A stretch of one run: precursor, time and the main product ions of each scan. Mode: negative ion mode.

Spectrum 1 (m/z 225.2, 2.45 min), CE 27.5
main peaks (20-100%): 83.0	143.0	192.0	207.0
other peaks (0-20%): 80.9	84.1	125.1	175.9	193.2	208.1	209.2

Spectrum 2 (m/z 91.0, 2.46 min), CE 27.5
main peaks (20-100%): 90.9
other peaks (0-20%): 59.0	71.0	89.0

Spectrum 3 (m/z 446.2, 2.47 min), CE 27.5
main peaks (20-100%): 366.1
other peaks (0-20%): 334.1	364.2	367.1

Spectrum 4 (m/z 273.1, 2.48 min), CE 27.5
main peaks (20-100%): 229.0

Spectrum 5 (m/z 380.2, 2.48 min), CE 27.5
main peaks (20-100%): 363.0
other peaks (0-20%): 364.1

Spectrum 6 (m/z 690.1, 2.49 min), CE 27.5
main peaks (20-100%): 499.2
other peaks (0-20%): 272.2	500.2

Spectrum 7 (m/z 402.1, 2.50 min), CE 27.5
main peaks (20-100%): 385.0
other peaks (0-20%): 357.0	386.0

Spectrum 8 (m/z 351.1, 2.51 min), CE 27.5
main peaks (20-100%): 263.1	307.1
other peaks (0-20%): 264.0	277.1	289.0	308.1	333.0

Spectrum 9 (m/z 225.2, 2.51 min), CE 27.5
main peaks (20-100%): 83.0	143.0	207.1
other peaks (0-20%): 81.0	125.1	208.1	209.1

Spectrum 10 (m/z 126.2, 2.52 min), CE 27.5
main peaks (20-100%): 125.0	126.1

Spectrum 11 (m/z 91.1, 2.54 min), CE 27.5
main peaks (20-100%): 90.9
other peaks (0-20%): 59.1	70.9	89.0

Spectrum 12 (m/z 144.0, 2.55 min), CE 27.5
main peaks (20-100%): 143.9
other peaks (0-20%): 59.0	99.1	100.9	114.9	125.0	126.0

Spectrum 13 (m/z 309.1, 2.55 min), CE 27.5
main peaks (20-100%): 265.1
other peaks (0-20%): 266.1

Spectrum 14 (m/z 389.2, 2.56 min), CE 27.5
main peaks (20-100%): 195.0	263.1	265.2	309.1
other peaks (0-20%): 165.1	180.0	190.1	191.0	193.5	196.1	231.2	233.1	234.0	248.2	264.1	266.2	277.1	302.1	307.0	310.0	344.1	345.0	370.1

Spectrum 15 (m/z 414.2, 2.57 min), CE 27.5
main peaks (20-100%): 341.1	353.1	396.3	397.1
other peaks (0-20%): 190.0	293.2	294.0	334.2	342.3	354.2	355.1	370.1	398.1

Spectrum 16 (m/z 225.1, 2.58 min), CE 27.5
main peaks (20-100%): 82.9	143.0	207.0
other peaks (0-20%): 81.0	125.0	208.2	209.1

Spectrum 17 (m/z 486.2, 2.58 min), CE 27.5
main peaks (20-100%): 192.0	295.0
other peaks (0-20%): 190.1	249.1	251.0	376.0	442.1	468.1

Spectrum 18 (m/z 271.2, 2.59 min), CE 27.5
main peaks (20-100%): 131.0	196.1	227.1
other peaks (0-20%): 112.9	132.2	169.1	197.1	209.1	253.0

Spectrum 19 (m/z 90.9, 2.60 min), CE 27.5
main peaks (20-100%): 91.0
other peaks (0-20%): 58.9	71.0	88.9

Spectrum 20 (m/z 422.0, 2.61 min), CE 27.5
main peaks (20-100%): 378.2	405.0
other peaks (0-20%): 334.1	377.6

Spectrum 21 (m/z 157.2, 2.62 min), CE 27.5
main peaks (20-100%): 157.1
other peaks (0-20%): 85.0	94.0	95.2	96.9	111.0	112.4	113.1	115.9	129.1	138.2	139.1

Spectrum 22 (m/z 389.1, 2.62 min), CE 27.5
main peaks (20-100%): 263.0	307.2
other peaks (0-20%): 195.2	245.1	248.1	264.1	289.1	308.1	309.1

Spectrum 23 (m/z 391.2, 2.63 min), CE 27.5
main peaks (20-100%): 264.1	307.2	308.1
other peaks (0-20%): 231.1	246.1	249.1	263.1	265.1	271.1	289.2	290.1	309.2	310.2

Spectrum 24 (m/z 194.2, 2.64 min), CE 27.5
main peaks (20-100%): 79.9
other peaks (0-20%): 123.0	150.7	152.0	186.7	194.0

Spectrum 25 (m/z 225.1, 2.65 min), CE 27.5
main peaks (20-100%): 82.9	207.0
other peaks (0-20%): 81.0	125.1	143.1

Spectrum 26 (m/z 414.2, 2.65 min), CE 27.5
main peaks (20-100%): 338.1	355.0
other peaks (0-20%): 396.1	397.2

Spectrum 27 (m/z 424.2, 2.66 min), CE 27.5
main peaks (20-100%): 406.1	407.1
other peaks (0-20%): 379.1	405.3	408.1

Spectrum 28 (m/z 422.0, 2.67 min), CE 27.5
main peaks (20-100%): 378.0	405.0
other peaks (0-20%): 334.1

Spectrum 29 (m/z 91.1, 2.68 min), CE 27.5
main peaks (20-100%): 90.9
other peaks (0-20%): 59.1	70.9	75.0	88.9

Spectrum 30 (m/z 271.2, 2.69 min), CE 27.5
main peaks (20-100%): 131.1	196.1	227.1
other peaks (0-20%): 113.0	197.1	209.2	253.2

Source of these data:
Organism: Rattus norvegicus
MS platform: Thermo Q Exactive Orbitrap
Material: brain tissue
Method: negative mode, reversed phase C18-PFP
This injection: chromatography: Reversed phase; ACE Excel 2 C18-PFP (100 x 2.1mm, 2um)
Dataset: Cocaine administration and withdrawal
